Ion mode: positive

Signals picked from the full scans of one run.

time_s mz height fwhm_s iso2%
1073 139.471 1.9e1 4 -
1073 339.798 1.5e1 4 -
1073 253.898 7.6e1 4 -
1073 353.815 6.7e1 3 -
1073 425.732 5.4e1 4 -
1073 429.712 3.7e1 2 -
1073 126.967 3.0e1 5 -
1073 212.876 2.8e1 3 -
1074 239.883 7.2e1 6 -
1074 172.956 5.3e1 4 -
1074 174.957 3.1e1 5 -
1074 133.932 3.0e1 3 -
1074 124.959 2.1e1 5 -
1074 444.693 1.5e1 4 -
1074 225.882 2.5e1 3 -
1074 102.022 2.5e1 8 -
1074 294.847 1.6e1 9 -
1075 143.964 3.4e1 10 -
1075 131.977 2.3e1 4 -
1075 129.960 2.2e1 6 -
1075 291.855 1.6e1 4 -
1075 521.683 1.2e1 3 -
1075 271.884 2.7e1 7 -
1075 163.992 2.2e1 6 -
1075 140.953 2.2e1 4 -
1076 262.851 3.8e1 4 -
1076 102.017 2.7e1 4 -
1076 159.968 7.2e1 27 -
1076 453.756 5.0e1 6 -
1076 299.889 3.9e1 4 -
1076 145.930 3.1e1 5 -
1076 199.983 2.5e1 8 -
1076 152.998 1.9e1 4 -
1076 109.024 1.8e1 7 -
1076 346.773 1.3e1 4 -
1077 275.879 4.7e1 6 -
1077 110.524 3.1e1 11 -
1077 143.042 1.3e1 6 -
1077 147.970 6.0e1 14 -
1077 117.966 1.2e1 4 -
1078 287.879 5.5e1 5 -
1078 160.967 1.7e1 5 -
1078 230.879 1.6e1 5 -
1078 185.915 2.1e1 4 -
1078 134.475 1.4e1 11 -
1079 136.459 1.6e1 4 -
1079 171.993 6.1e1 14 -
1079 155.989 2.6e1 6 -
1079 100.513 2.0e1 7 -
1079 187.966 1.2e1 4 -
1080 310.836 3.7e1 4 -
1080 144.986 3.3e1 7 -
1080 293.832 2.7e1 3 -
1080 300.885 1.8e1 3 -
1080 112.963 6.2e1 21 -
1080 263.853 2.5e1 4 -
1080 109.023 1.5e1 8 -
1080 137.990 1.3e1 6 -
1081 185.957 2.8e1 7 -
1081 223.982 1.3e1 3 -
1082 338.823 3.6e1 6 -
1082 213.882 1.8e1 5 -
1083 102.019 1.9e1 4 -
1083 125.473 1.8e1 6 -
1083 310.831 4.4e1 6 -
1083 133.975 1.8e1 8 -
1083 311.834 1.6e1 5 -
1083 131.936 1.5e1 4 -
1083 127.457 1.4e1 6 -
1083 307.842 1.1e1 7 -
1084 145.935 3.7e1 6 -
1084 149.958 2.6e1 4 -
1084 136.459 1.4e1 4 -
1084 103.960 1.2e1 3 -
1084 165.445 3.4e1 9 -
1084 275.881 3.2e1 7 -
1084 415.737 2.1e1 4 -
1085 131.931 1.4e1 4 -
1085 334.857 4.7e1 5 -
1085 363.767 3.6e1 4 -
1086 293.839 3.9e1 8 -
1086 304.873 2.7e1 5 -
1086 130.017 1.3e1 5 -
1086 408.764 4.1e1 7 -
1086 241.883 3.3e1 6 -
1086 144.934 1.4e1 6 -
1087 414.717 4.4e1 3 -
1087 236.936 1.6e1 4 -
1087 410.755 2.5e1 6 -
1087 386.807 1.5e1 5 -
1087 262.853 1.4e1 4 -
1088 114.970 7.3e1 22 -
1088 263.853 2.6e1 3 -
1088 276.883 2.1e1 9 -
1089 193.918 6.5e1 3 -
1089 100.509 1.3e1 8 -
1089 453.748 1.9e1 8 -
1089 110.524 1.3e1 3 -
1090 259.878 3.0e1 10 -
1090 408.759 3.5e1 7 -
1090 303.866 2.9e1 5 -
1090 158.004 2.3e1 2 -
1090 102.018 1.3e1 11 -
1091 287.880 6.7e1 5 -
1091 134.477 1.4e1 3 -
1091 241.879 2.5e1 4 -
1091 318.780 2.4e1 6 -
1092 156.975 1.9e1 5 -
1092 101.969 1.2e1 4 -
1093 363.771 4.0e1 13 -
1093 139.969 7.4e1 10 -
1093 193.916 5.8e1 5 -
1093 263.858 4.2e1 5 -
1093 140.969 2.2e1 6 -
1093 453.758 1.5e1 5 -
1094 410.746 1.5e1 5 -
1095 263.854 3.0e1 5 -
1096 287.885 4.3e1 4 -
1096 256.876 2.4e1 5 -
1096 143.961 5.0e1 24 -
1097 293.839 2.7e1 4 -
1097 126.972 2.2e1 8 -
1097 144.939 1.8e1 3 -
1098 100.514 1.6e1 8 -
1099 293.835 2.2e1 5 -
1099 112.966 2.7e1 8 -
1100 193.917 4.9e1 4 -
1100 241.879 1.6e1 3 -
1100 334.856 1.7e1 4 -
1100 236.941 1.1e1 3 -
1101 406.769 1.2e1 5 -
1102 234.940 2.5e1 3 -
1102 236.936 1.2e1 7 -
1103 142.965 5.8e1 6 -
1103 159.971 4.1e1 6 -
1103 193.921 4.0e1 14 -
1104 117.937 2.9e1 7 -
1105 135.945 1.2e1 6 -
1106 182.976 4.6e1 10 -
1106 408.763 2.0e1 4 -
1106 241.882 1.6e1 5 -
1106 146.942 1.4e1 5 -
1108 159.967 3.4e1 3 -
1108 117.941 3.0e1 3 -
1109 111.979 3.0e1 3 -
1109 263.858 2.7e1 7 -
1110 246.860 4.9e1 3 -
1110 140.999 1.2e1 2 -
1111 135.953 2.4e1 5 -
1111 408.753 1.7e1 5 -
1112 159.972 2.5e1 7 -
1112 107.955 1.8e1 8 -
1113 142.963 4.8e1 14 -
1114 186.956 3.9e1 5 -
1114 146.937 2.6e1 13 -
1115 235.865 1.6e1 6 -
1115 115.973 1.3e1 4 -
1116 186.952 3.4e1 6 -
1116 114.968 2.0e1 6 -
1117 145.935 4.5e1 12 -
1117 143.963 4.2e1 7 -
1118 139.968 3.7e1 6 -
1119 114.973 1.7e1 10 -
1120 186.956 4.2e1 11 -
1121 246.858 4.1e1 8 -
1121 263.857 1.9e1 4 -
1121 118.947 7.5e1 59 -
1121 142.961 3.2e1 15 -
1122 143.960 4.2e1 4 -
1123 106.996 1.2e1 6 -
1124 135.949 2.7e1 4 -
1125 107.956 2.3e1 12 -
1126 145.935 4.9e1 7 -
1127 143.962 4.4e1 11 -
1127 117.940 4.1e1 20 -
1127 154.968 1.4e1 5 -
1128 146.945 2.5e1 6 -
1128 100.938 2.4e1 24 -
1129 139.969 2.8e1 17 -
1129 112.961 1.2e1 5 -
1131 186.959 3.2e1 6 -
1132 157.999 1.1e1 4 -
1132 146.939 2.2e1 8 -
1133 193.921 1.7e1 14 -
1134 145.932 4.3e1 4 -
1135 143.964 4.1e1 4 -
1135 408.770 1.5e1 7 -
1137 107.958 2.0e1 7 -
1137 114.973 1.4e1 2 -
1137 146.939 3.2e1 7 -
1137 184.981 1.2e1 3 -
1137 263.858 1.2e1 3 -
1138 186.955 2.9e1 9 -
1138 146.943 2.7e1 8 -
1139 241.880 1.4e1 8 -
1140 143.959 3.7e1 14 -
1141 106.995 1.3e1 2 -
1143 246.863 1.4e1 5 -
1144 263.850 1.3e1 5 -
1146 145.932 4.3e1 8 -
